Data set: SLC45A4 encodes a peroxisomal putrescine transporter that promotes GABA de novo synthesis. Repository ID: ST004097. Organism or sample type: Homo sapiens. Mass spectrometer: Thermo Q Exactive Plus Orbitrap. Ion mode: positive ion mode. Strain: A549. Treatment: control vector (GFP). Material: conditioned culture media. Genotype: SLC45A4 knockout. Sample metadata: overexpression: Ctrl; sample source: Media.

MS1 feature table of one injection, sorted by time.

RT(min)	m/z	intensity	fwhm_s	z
3.54	105.066	6.5e4	11	-
3.56	125.044	8.0e4	9	-
3.56	334.077	4.6e4	7	-
3.56	191.088	1.3e5	14	-
3.56	205.116	5.6e4	7	-
3.56	275.110	5.1e4	45	-
3.57	464.280	4.4e4	6	-
3.59	174.082	4.0e4	8	-
3.59	239.978	3.9e4	5	-
3.59	220.141	1.1e5	13	-
3.59	87.039	4.9e4	11	-
3.60	333.116	4.9e4	15	-
3.60	241.116	4.0e4	31	-
3.60	338.108	3.9e4	5	-
3.62	112.087	5.0e4	9	-
3.62	262.066	4.0e4	7	-
3.63	488.395	5.0e4	47	-
3.63	555.891	1.4e5	3	-
3.63	550.915	1.4e5	2	-
3.63	612.942	1.3e5	2	-
3.63	540.890	1.0e5	2	-
3.63	577.872	9.1e4	2	-
3.63	595.915	8.4e4	2	-
3.63	573.911	8.1e4	2	-
3.63	593.938	8.0e4	2	-
3.63	478.858	8.0e4	5	-
3.63	512.895	7.9e4	2	-
3.63	495.868	6.6e4	2	-
3.63	586.963	6.4e4	1	-
3.63	668.823	5.3e4	2	-
3.63	354.264	4.0e4	15	-
3.64	567.942	9.3e4	2	-
3.64	256.014	7.7e4	8	-
3.64	103.029	6.3e4	8	-
3.64	232.154	4.4e4	15	-
3.68	400.254	3.9e4	32	-
3.69	164.092	4.4e4	19	-
3.72	138.055	1.3e5	12	-
3.75	146.081	3.9e4	25	-
3.76	553.913	2.2e5	2	-
3.76	595.935	1.7e5	2	-
3.76	570.940	1.6e5	2	-
3.76	555.890	9.9e4	4	-
3.76	573.911	5.2e4	3	-
3.76	620.885	4.6e4	3	-
3.79	577.914	5.3e4	3	-
3.83	567.942	5.9e4	8	-
3.83	495.869	4.8e4	6	-
3.83	478.860	6.4e4	8	-
3.83	536.886	5.4e4	8	-
3.84	134.118	4.0e4	9	-
3.85	180.978	5.7e4	29	-
3.87	204.994	5.1e4	37	-
3.88	338.108	3.9e4	22	-
3.89	302.196	5.5e4	27	-
3.91	201.073	1.1e5	66	-
3.91	203.995	4.6e4	36	-
3.91	181.015	4.8e4	40	-
3.91	301.056	4.2e4	40	-
3.92	115.062	1.4e5	6	-
3.92	205.143	3.8e4	7	-
3.93	202.001	6.0e4	37	-
3.93	141.983	5.7e4	37	-
3.94	200.005	1.8e5	35	-
3.94	222.005	1.5e5	31	-
3.94	202.994	1.3e5	41	-
3.94	366.139	4.2e4	33	-
3.95	555.890	6.7e4	2	-
3.95	157.170	4.1e4	21	-
3.95	200.034	8.6e4	30	-
3.95	183.062	4.2e4	36	-
3.96	595.935	2.2e5	3	-
3.96	619.882	2.1e5	3	-
3.96	588.959	2.1e5	3	1
3.96	175.001	1.6e5	40	-
3.96	612.942	1.1e5	3	-
3.96	540.890	1.1e5	3	-
3.96	595.912	6.4e4	14	-
3.96	577.871	6.2e4	3	-
3.96	240.028	5.5e4	35	-
3.96	512.896	5.4e4	2	-
3.96	495.868	5.3e4	2	-
3.96	567.942	5.0e4	5	-
3.96	573.911	4.9e4	2	-
3.96	556.886	4.0e4	2	-
3.96	140.068	4.5e4	25	-
3.97	139.988	1.4e5	39	-
3.97	159.970	4.2e4	31	-
3.97	89.048	7.6e4	7	-
3.97	176.997	6.3e4	38	-
3.98	184.046	4.6e4	36	-
3.99	239.978	4.8e4	22	-
4.00	176.066	5.7e4	11	-
4.00	157.974	1.0e5	37	-
4.01	595.935	2.1e5	2	-
4.01	588.959	1.8e5	2	-
4.01	615.941	1.1e5	2	-
4.01	173.129	1.0e5	15	-
4.01	550.915	9.0e4	2	-
4.01	478.860	6.4e4	2	-
4.01	120.104	4.5e4	4	-
4.03	133.099	7.4e4	11	-
4.03	373.175	4.2e4	6	-
4.04	258.030	5.2e4	33	-
4.04	401.207	1.3e5	8	1
4.04	363.118	6.4e4	12	-
4.04	335.181	6.0e4	11	-
4.04	378.129	5.4e4	13	-
4.04	94.066	3.9e4	113	-
4.05	358.162	4.4e4	12	-
4.06	121.125	6.5e4	7	-
4.07	539.882	5.8e4	2	-
4.10	615.941	5.8e4	10	-
4.11	132.054	4.7e4	7	-
4.14	492.317	1.1e5	11	-
4.14	323.197	4.0e4	31	-
4.14	222.149	4.0e4	11	-
4.15	242.100	5.9e4	62	-
4.16	249.073	5.3e4	32	-
4.18	406.280	1.3e5	39	-
4.18	446.260	4.9e4	20	-
4.20	564.890	1.4e5	4	-
4.20	538.896	6.9e4	3	-
4.20	612.942	5.7e4	9	-
4.20	586.907	5.2e4	4	-
4.20	595.912	4.3e4	3	-
4.26	437.291	4.3e4	11	-
4.26	541.891	1.2e5	2	-
4.26	535.883	1.1e5	3	-
4.26	569.880	1.1e5	2	-
4.26	576.910	8.2e4	3	-
4.26	612.943	5.1e4	3	-
4.26	264.253	4.6e4	33	-
4.26	595.913	4.3e4	2	-
4.26	159.113	4.2e4	18	-
4.26	606.871	4.0e4	2	-
4.26	271.115	4.0e4	19	-
4.26	282.118	3.9e4	53	-
4.27	366.139	1.3e5	21	-
4.27	402.234	7.5e4	26	-
4.27	317.209	5.5e4	25	-
4.27	300.113	5.2e4	23	-
4.27	302.196	4.7e4	4	-
4.27	224.149	4.5e4	194	-
4.27	672.409	4.2e4	5	-
4.27	628.884	4.2e4	3	-
4.27	214.253	4.2e4	5	-
4.28	148.114	1.4e5	6	-
4.28	262.113	7.6e4	19	-
4.28	100.051	6.9e4	13	-
4.28	150.113	4.2e4	6	-
4.28	393.298	1.3e5	23	-
4.28	183.077	4.9e4	49	-
4.28	264.144	4.8e4	76	-
4.28	197.090	4.5e4	6	-
4.28	291.253	4.0e4	49	-
4.29	203.934	4.7e4	61	-
4.29	322.186	4.1e4	13	-
4.29	174.113	4.5e4	72	-
4.29	213.160	4.2e4	91	-
4.29	324.275	3.9e4	5	-
4.30	239.089	1.1e5	24	-
4.30	130.061	5.2e4	57	-
4.30	185.129	5.1e4	50	-
4.30	163.983	4.8e4	110	-
4.30	338.108	1.0e5	22	-
4.30	172.058	9.5e4	26	-
4.30	194.147	6.0e4	56	-
4.30	157.170	5.6e4	51	-
4.30	284.185	4.4e4	35	-
4.31	353.117	1.5e5	18	-
4.31	226.144	6.1e4	55	-
4.31	301.056	4.5e4	17	-
4.31	200.237	4.2e4	81	-
4.31	116.082	4.2e4	5	-
4.31	128.057	7.2e4	10	-
4.31	192.123	7.1e4	16	-
4.31	197.968	5.8e4	96	-
4.31	191.128	3.9e4	10	-
4.32	131.057	4.5e4	54	-
4.33	612.943	4.6e4	3	-
4.33	139.061	1.6e5	52	-
4.33	385.210	1.0e5	25	-
4.33	179.128	4.0e4	54	-
4.34	106.087	1.5e5	43	-
4.34	570.939	4.7e4	3	-
4.34	128.954	9.3e4	27	-
4.34	588.959	5.3e4	3	-
4.34	198.185	4.9e4	98	-
4.34	270.279	4.9e4	118	-
4.34	116.046	4.0e4	46	-
4.34	210.185	3.9e4	8	-
4.35	90.092	1.3e5	28	-
4.35	643.928	5.6e4	7	-
4.35	584.895	5.4e4	10	-
4.35	581.897	4.9e4	6	-
4.35	595.912	4.5e4	3	-
4.36	102.067	2.3e5	123	-
4.36	512.859	3.9e4	3	-
4.37	265.177	8.5e4	154	-
4.37	322.213	3.9e4	101	-
4.39	101.071	1.9e5	18	-
4.39	120.102	4.9e4	15	-
4.40	238.165	5.2e4	144	-
4.40	345.231	3.9e4	8	-
4.41	247.227	4.3e4	46	-
4.41	114.103	2.3e5	72	-
4.41	586.907	1.8e5	3	-
4.41	569.880	1.6e5	3	-
4.41	358.207	1.2e5	24	-
4.41	555.866	5.7e4	3	-
4.41	140.093	4.4e4	4	-
4.41	158.190	4.1e4	16	-
4.41	562.895	4.0e4	2	-
4.42	543.901	2.1e5	3	-
4.42	523.862	1.9e5	3	-
4.42	538.897	1.6e5	2	-
4.42	572.892	6.6e4	7	-
4.42	509.846	5.6e4	6	-
4.42	588.959	5.1e4	2	-
4.42	553.912	4.4e4	2	-
4.42	214.988	4.2e4	7	-
4.42	111.067	7.8e4	28	-
4.43	100.087	6.0e4	72	-
4.44	392.264	1.1e5	37	1
4.44	181.134	4.5e4	46	-
4.44	221.139	9.3e4	23	-
4.44	203.223	8.5e4	12	-
4.44	474.249	5.8e4	9	-
4.44	157.083	4.6e4	22	-
4.44	266.160	4.2e4	15	-
4.45	257.100	2.3e5	45	-
4.45	399.178	1.2e5	37	-
4.45	156.088	9.9e4	21	-
4.45	363.117	5.7e4	15	-
4.45	192.138	4.8e4	99	-
4.45	182.139	4.6e4	111	-
4.45	562.845	4.4e4	3	-
4.45	219.110	9.3e4	36	-
4.45	238.180	6.7e4	75	-
4.45	293.196	4.8e4	103	-
4.45	207.124	4.4e4	84	-
4.45	155.076	4.0e4	42	-
4.45	584.858	3.9e4	2	-
4.46	146.165	1.3e5	14	-
4.46	93.022	4.4e4	28	-
4.46	88.040	5.2e4	73	-
4.47	235.154	6.8e4	33	-
4.47	179.118	4.5e4	71	-
4.47	198.149	4.4e4	27	-
4.48	552.910	2.3e5	2	-
4.48	543.901	2.2e5	2	-
4.48	564.890	2.1e5	3	1
4.48	538.897	1.5e5	3	-
4.48	175.093	9.6e4	5	-
4.48	207.159	8.8e4	28	-
4.48	550.874	7.1e4	3	-
4.48	572.892	6.4e4	2	-
4.48	512.859	6.4e4	4	-
4.48	378.129	5.7e4	13	-
4.48	601.923	5.2e4	1	-
4.48	496.304	4.8e4	23	-
4.48	116.046	4.3e4	78	-
4.48	408.222	4.2e4	4	-
4.48	219.174	4.0e4	4	-
4.48	314.181	2.3e5	20	1
4.48	306.264	4.9e4	22	-
4.48	441.297	4.2e4	12	-
4.48	529.885	4.0e4	2	-
4.48	123.081	3.9e4	16	-
4.49	167.013	9.3e4	15	-
4.49	121.040	4.8e4	55	-
4.49	220.044	4.1e4	11	-
4.50	101.060	6.2e4	74	-
4.50	184.133	5.1e4	91	-
4.50	224.186	6.3e4	95	-
4.51	156.138	1.1e5	54	-
4.51	133.099	7.7e4	13	-
4.51	176.066	5.3e4	9	-
4.52	84.056	4.6e4	46	-
4.52	135.003	1.0e5	7	-
4.52	204.102	4.7e4	47	-
4.52	103.132	4.5e4	44	-
4.52	167.107	4.2e4	22	-
4.53	332.183	4.7e4	15	-
4.53	156.102	4.7e4	90	-
4.53	186.113	4.3e4	91	-
4.53	205.033	5.1e4	54	-
4.53	243.064	4.0e4	33	-
4.54	158.118	1.6e5	11	-
4.54	245.095	8.1e4	7	-
4.54	235.118	6.4e4	26	-
4.54	185.081	5.3e4	80	-
4.54	168.138	4.2e4	31	-
4.54	142.086	4.0e4	4	-
4.54	111.017	3.9e4	7	-
4.54	202.084	2.3e5	106	-
4.54	310.222	5.6e4	254	-
4.54	363.228	4.8e4	47	-
4.54	278.211	4.6e4	32	-
4.54	174.149	4.1e4	19	-
4.54	113.035	4.0e4	19	-
4.54	354.264	3.9e4	21	-
4.54	680.480	3.9e4	7	-
4.55	180.095	4.3e4	90	-
4.56	564.890	2.2e5	3	-
4.56	253.128	2.0e5	6	-
4.56	523.862	1.8e5	3	-
4.56	600.923	1.5e5	3	-
4.56	538.896	1.4e5	2	-
4.56	581.918	8.0e4	3	-
4.56	244.998	5.4e4	8	-
4.56	550.874	5.1e4	2	-
4.56	222.113	4.8e4	52	-
4.56	172.097	4.5e4	81	-
4.56	605.866	4.0e4	2	-
4.56	247.154	3.9e4	13	-
4.56	252.171	5.4e4	46	-
4.57	209.129	4.2e4	44	-
4.57	271.159	5.4e4	7	-
4.57	267.172	4.1e4	33	-
4.57	183.113	3.9e4	51	-
4.58	289.293	4.0e4	14	-
4.58	267.144	4.3e4	24	-
4.59	400.254	4.1e4	17	-
4.60	379.070	8.7e4	7	-
4.60	141.066	5.5e4	76	-
4.60	206.129	4.6e4	50	-
4.61	126.066	4.5e4	66	-
4.62	523.863	1.9e5	2	-
4.62	526.875	1.0e5	2	-
4.62	581.919	8.5e4	2	-
4.62	289.101	6.5e4	6	-
4.62	605.866	5.3e4	1	-
4.63	564.890	2.1e5	2	-
4.63	576.911	2.0e5	2	-
4.63	583.896	1.8e5	2	-
4.63	600.923	1.8e5	2	-
4.63	588.959	1.7e5	2	-
4.63	595.935	1.6e5	2	-
4.63	550.915	6.9e4	2	-
4.63	586.907	5.7e4	1	-
4.63	478.859	5.5e4	2	-
4.63	555.890	5.1e4	1	-
4.63	567.941	5.1e4	1	-
4.63	612.941	5.0e4	1	-
4.63	256.014	4.7e4	2	-
4.63	218.139	4.5e4	13	-
4.63	619.883	4.4e4	1	-
4.63	606.871	4.0e4	7	-
4.67	160.097	7.4e4	12	-
4.70	576.910	2.2e5	2	-
4.70	564.890	1.6e5	2	-
4.70	600.922	1.6e5	2	-
4.70	583.896	1.5e5	2	-
4.70	588.959	1.5e5	2	-
4.70	523.862	1.3e5	2	-
4.70	595.935	1.3e5	2	-
4.70	217.107	7.5e4	2	-
4.70	612.941	5.9e4	3	-
4.71	256.014	4.5e4	2	-
4.71	262.113	3.9e4	15	-
4.74	104.053	1.6e5	15	-
4.74	226.129	1.5e5	10	-
4.76	538.879	2.0e5	2	-
4.76	576.910	1.8e5	2	-
4.76	220.118	1.5e5	10	-
4.76	588.959	1.3e5	2	-
4.76	595.935	1.2e5	2	-
4.76	583.896	1.1e5	2	-
4.76	600.922	1.0e5	2	-
4.76	148.043	9.0e4	14	-
4.76	550.915	5.2e4	1	-
4.78	102.038	1.2e5	15	-
4.78	309.126	5.5e4	11	-
4.78	242.100	1.2e5	10	-
4.78	232.087	5.0e4	6	-
4.79	152.054	1.7e5	14	-
4.80	307.111	7.8e4	8	-
4.81	397.080	6.9e4	8	-
4.82	535.883	2.3e5	2	-
4.82	576.910	2.0e5	2	-
4.82	557.916	2.0e5	2	-
4.82	595.935	1.2e5	2	-
4.82	588.959	1.2e5	2	-
4.82	550.915	6.6e4	1	-
4.82	612.941	5.8e4	2	-
4.82	539.882	5.0e4	2	-
4.82	619.882	4.0e4	1	-
4.83	214.988	1.5e5	3	-
4.83	478.859	4.1e4	1	-
4.84	187.058	1.0e5	46	-
4.84	496.304	4.8e4	29	-
4.85	225.196	4.0e4	39	-
4.87	133.983	2.1e5	56	-
4.89	595.935	7.5e4	2	-
4.89	227.991	5.7e4	21	-
4.89	256.014	4.4e4	2	-
4.89	564.890	4.3e4	1	-
4.89	105.105	4.1e4	6	-
